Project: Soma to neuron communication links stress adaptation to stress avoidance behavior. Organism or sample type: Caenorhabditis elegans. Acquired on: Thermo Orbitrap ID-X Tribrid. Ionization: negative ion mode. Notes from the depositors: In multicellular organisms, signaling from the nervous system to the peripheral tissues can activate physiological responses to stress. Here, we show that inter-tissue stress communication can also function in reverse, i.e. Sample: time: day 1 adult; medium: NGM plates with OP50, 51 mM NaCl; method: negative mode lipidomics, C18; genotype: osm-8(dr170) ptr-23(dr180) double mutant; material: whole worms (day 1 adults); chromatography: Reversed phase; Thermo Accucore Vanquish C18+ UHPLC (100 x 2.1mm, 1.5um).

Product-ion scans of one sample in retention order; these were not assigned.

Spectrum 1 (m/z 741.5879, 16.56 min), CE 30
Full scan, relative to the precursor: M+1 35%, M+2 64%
M/Z;Height
481.349;9
480.346;7
478.331;5
294.253;4
293.250;4
282.252;54
281.285;5
281.249;86
280.273;4
280.236;69
279.233;100
141.992;3
140.850;4

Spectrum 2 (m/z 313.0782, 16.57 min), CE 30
M/Z;Height
297.048;5
91.022;100
74.991;6
59.014;5

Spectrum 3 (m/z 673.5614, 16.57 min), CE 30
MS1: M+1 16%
M/Z;Height
613.586;100
228.373;66
166.845;46
125.104;51
116.718;50
93.189;55

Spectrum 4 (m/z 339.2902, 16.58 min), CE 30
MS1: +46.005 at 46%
M/Z;Height
339.290;100
202.921;14

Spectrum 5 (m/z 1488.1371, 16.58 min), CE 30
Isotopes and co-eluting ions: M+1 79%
M/Z;Height
759.572;12
758.576;17
729.567;15
728.557;14
303.148;8
297.280;9
282.253;23
281.286;10
281.249;100
212.898;7
187.029;6
180.203;7

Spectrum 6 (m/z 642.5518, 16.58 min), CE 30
M/Z;Height
261.710;100
192.037;90
153.810;89
124.444;92
110.705;99

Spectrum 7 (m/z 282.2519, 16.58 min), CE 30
M/Z;Height
282.252;100
270.062;8
262.860;8
202.193;8
137.096;8

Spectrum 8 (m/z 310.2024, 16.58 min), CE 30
M/Z;Height
126.247;53
98.025;100
60.512;54
54.655;61

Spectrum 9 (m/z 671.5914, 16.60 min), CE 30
M/Z;Height
611.576;100
610.573;18
609.560;7
544.848;3
381.357;8
369.356;10
368.353;12
325.312;5
255.253;3
254.221;5
253.217;5
132.969;3
80.068;3

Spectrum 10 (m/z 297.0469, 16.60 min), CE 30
M/Z;Height
297.048;100
60.088;56

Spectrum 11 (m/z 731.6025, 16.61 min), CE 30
M/Z;Height
609.566;4
467.323;5
466.321;9
465.321;4
464.314;2
449.312;3
448.309;4
447.307;2
284.258;22
283.255;67
282.252;100
281.249;64
140.012;3
121.030;7

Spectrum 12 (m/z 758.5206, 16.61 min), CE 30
M/Z;Height
494.325;4
325.311;4
311.296;6
298.283;2
297.279;30
296.271;3
295.265;49
283.263;15
282.251;3
281.249;100
281.209;4
267.233;18
253.218;14
196.039;2
148.953;6
140.012;7

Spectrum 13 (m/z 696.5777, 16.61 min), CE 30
M/Z;Height
374.692;22
205.018;20
88.003;19
87.009;100

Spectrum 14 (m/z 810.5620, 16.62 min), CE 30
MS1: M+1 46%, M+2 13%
M/Z;Height
729.563;3
728.561;25
464.314;8
446.303;4
282.252;5
281.249;100

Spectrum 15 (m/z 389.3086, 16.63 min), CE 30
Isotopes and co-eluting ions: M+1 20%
M/Z;Height
202.201;11
145.346;10
139.680;10
126.584;13
98.792;9
73.923;12
59.014;100
54.868;10
51.755;10
51.606;10

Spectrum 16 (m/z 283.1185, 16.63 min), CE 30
M/Z;Height
83.050;100

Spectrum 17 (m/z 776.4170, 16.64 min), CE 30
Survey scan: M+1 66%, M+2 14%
M/Z;Height
553.810;89
507.018;100
257.817;81
186.208;81

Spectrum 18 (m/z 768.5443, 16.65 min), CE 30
M/Z;Height
640.580;2
478.332;6
460.321;3
308.270;6
307.264;100
306.254;6
305.249;13
181.822;3
158.975;17
127.040;4
127.002;6
100.934;19
97.066;3

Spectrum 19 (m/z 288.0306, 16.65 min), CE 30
M/Z;Height
228.980;4
227.973;14
203.973;12
185.963;6
59.014;100

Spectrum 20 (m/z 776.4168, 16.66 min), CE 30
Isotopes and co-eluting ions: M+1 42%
M/Z;Height
661.943;96
641.683;100
231.757;87
182.651;87
118.496;95
96.354;90

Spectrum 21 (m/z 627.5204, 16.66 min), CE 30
M/Z;Height
468.297;100
439.194;99
136.896;100
73.041;99

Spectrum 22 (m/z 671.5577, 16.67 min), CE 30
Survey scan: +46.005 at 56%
M/Z;Height
611.578;96
211.055;100
145.735;82
131.265;85
117.732;82
112.234;91
109.039;88
107.523;99
90.794;88
88.214;90
83.721;86

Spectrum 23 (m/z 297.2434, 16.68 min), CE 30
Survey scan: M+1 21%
M/Z;Height
297.243;100
93.044;4

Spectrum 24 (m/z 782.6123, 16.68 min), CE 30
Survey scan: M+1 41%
M/Z;Height
733.250;2
640.588;18
141.017;100
139.007;2

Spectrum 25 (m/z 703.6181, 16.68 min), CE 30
M/Z;Height
643.599;100
642.593;22
641.592;12
640.586;4
628.268;3
411.366;5
399.368;5
357.332;9
356.326;7
255.233;7
246.209;4
175.003;3
161.190;3
152.016;3
107.010;3

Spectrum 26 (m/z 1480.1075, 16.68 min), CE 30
M/Z;Height
728.568;27
433.217;10
281.249;100
215.179;10

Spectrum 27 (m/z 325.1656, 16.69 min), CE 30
M/Z;Height
325.169;100
281.212;86
232.764;75
126.060;80
66.943;77

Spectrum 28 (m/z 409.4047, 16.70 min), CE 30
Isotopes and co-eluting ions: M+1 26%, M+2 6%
M/Z;Height
409.405;100
97.744;3
82.008;3
62.411;3

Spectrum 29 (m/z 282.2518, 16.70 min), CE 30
M/Z;Height
282.252;100
155.974;7
107.486;7
61.139;8
54.888;7
53.321;7

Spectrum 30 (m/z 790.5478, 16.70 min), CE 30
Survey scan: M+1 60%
M/Z;Height
709.589;10
281.252;24
148.953;100
93.108;8

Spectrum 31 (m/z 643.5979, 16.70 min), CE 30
M/Z;Height
643.599;100
412.369;7
411.367;6
401.380;5
400.368;6
399.365;6
358.332;5
357.328;12
356.327;8
311.322;4
310.323;5

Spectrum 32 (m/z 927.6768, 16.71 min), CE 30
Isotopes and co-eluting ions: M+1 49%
M/Z;Height
771.637;31
196.992;5
141.017;100
131.079;5

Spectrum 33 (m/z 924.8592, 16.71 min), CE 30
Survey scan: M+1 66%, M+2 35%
M/Z;Height
850.624;10
641.600;13
640.589;100
410.366;10
398.366;12
355.322;9
339.329;18
303.234;31
283.156;9
211.050;6
174.917;6

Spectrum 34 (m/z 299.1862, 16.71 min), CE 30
M/Z;Height
299.188;57
278.878;28
217.005;53
127.904;27
87.009;38
59.014;100

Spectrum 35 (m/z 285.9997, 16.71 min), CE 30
M/Z;Height
194.149;23
112.054;23
59.014;100

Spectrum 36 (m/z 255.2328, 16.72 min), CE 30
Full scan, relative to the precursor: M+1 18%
M/Z;Height
255.233;100
87.009;1

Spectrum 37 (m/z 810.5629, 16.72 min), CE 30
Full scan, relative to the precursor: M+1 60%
M/Z;Height
797.418;3
729.561;3
728.565;20
464.313;8
455.675;3
446.309;4
304.239;4
303.235;4
282.253;6
281.249;100
185.028;3
125.061;4

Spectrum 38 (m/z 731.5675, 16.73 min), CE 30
M/Z;Height
640.593;4
468.331;8
467.333;6
466.328;3
450.328;4
449.325;4
283.255;46
282.252;100
281.249;85
281.209;3
271.255;3
270.251;8
269.250;7
140.012;2

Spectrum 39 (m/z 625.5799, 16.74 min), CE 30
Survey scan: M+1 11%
M/Z;Height
343.625;81
303.649;100
253.691;84
157.807;82
104.308;83
86.454;71

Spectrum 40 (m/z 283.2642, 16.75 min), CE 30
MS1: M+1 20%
M/Z;Height
283.264;100
239.202;1

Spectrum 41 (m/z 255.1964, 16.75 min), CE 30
M/Z;Height
255.198;100
220.994;6

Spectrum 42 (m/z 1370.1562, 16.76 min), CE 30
M/Z;Height
878.949;48
319.107;44
281.250;100
241.309;43

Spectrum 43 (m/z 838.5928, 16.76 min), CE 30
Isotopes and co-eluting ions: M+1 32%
M/Z;Height
802.463;16
756.586;39
309.272;17
308.268;29
281.249;100
247.252;17
158.905;18

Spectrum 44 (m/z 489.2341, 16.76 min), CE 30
M/Z;Height
300.384;35
278.023;36
137.290;37
70.220;33
59.014;100

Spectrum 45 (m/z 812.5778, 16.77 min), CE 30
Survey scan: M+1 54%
M/Z;Height
731.581;4
730.575;29
466.331;8
448.321;4
282.252;5
281.249;100

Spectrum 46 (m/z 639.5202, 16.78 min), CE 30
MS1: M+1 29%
M/Z;Height
579.555;35
410.365;42
398.363;77
355.322;100
354.337;16
309.317;40
270.241;17
253.217;23
241.218;20
216.169;12

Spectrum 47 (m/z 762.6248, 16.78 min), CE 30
M/Z;Height
640.587;100
492.885;39
160.019;37
157.805;33
151.123;36
80.033;32

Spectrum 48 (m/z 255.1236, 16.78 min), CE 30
M/Z;Height
255.260;2
255.233;100
255.198;10
255.162;1
255.124;1
255.089;1

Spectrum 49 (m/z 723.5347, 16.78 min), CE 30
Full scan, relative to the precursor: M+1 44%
M/Z;Height
698.499;89
176.056;77
158.976;74
100.934;100
100.017;66

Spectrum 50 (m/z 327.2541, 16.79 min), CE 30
M/Z;Height
327.256;100
309.243;31
85.975;18
59.014;51

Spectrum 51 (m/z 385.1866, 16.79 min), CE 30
M/Z;Height
77.355;53
70.057;58
59.014;100
51.715;54
51.158;59
50.107;61

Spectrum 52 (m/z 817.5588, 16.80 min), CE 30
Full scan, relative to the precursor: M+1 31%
M/Z;Height
307.271;21
283.262;100
281.248;48
241.131;20
152.996;21
122.985;48
92.899;21

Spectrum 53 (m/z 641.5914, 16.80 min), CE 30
M/Z;Height
641.594;100
411.369;10
399.369;11
356.323;19
355.321;9
254.223;6
169.834;7
94.997;17

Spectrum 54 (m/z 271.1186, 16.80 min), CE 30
M/Z;Height
271.121;100
119.081;20
78.996;21
59.014;29

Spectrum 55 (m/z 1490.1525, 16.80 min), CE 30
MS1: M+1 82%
M/Z;Height
758.568;53
757.579;4
731.575;6
730.579;32
707.198;4
588.128;5
508.341;7
480.307;5
466.333;8
311.296;37
307.264;4
295.264;54
283.266;18
282.252;6
281.286;6
281.249;77
268.237;6
267.233;100

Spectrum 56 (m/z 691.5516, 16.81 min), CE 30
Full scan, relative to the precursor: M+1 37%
M/Z;Height
541.816;100
191.545;98
90.391;86

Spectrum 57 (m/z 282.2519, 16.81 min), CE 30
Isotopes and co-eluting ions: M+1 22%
M/Z;Height
282.251;100
190.696;6
132.314;9
82.915;7
81.113;7
79.206;6
56.172;7

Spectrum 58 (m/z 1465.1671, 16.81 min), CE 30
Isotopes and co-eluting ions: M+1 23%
M/Z;Height
733.588;8
732.584;29
731.582;29
730.574;15
648.542;3
468.342;3
467.332;5
466.335;6
311.725;2
284.260;3
283.256;17
282.290;4
282.252;67
281.249;100
281.209;5

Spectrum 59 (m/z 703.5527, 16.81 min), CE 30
M/Z;Height
466.332;9
448.321;5
255.264;6
255.233;100

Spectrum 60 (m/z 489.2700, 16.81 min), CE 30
M/Z;Height
489.276;60
239.979;27
87.009;58
85.881;27
81.017;28
59.014;100

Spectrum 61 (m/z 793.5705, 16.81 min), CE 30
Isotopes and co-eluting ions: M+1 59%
M/Z;Height
730.577;33
466.333;9
281.249;100

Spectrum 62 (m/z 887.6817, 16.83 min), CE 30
M/Z;Height
581.256;48
281.250;100
195.253;42
192.374;41
142.718;40
106.221;46
101.879;35
96.192;37

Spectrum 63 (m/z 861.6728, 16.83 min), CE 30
M/Z;Height
802.655;16
801.650;100
787.622;10
442.209;8
219.160;8
168.043;52
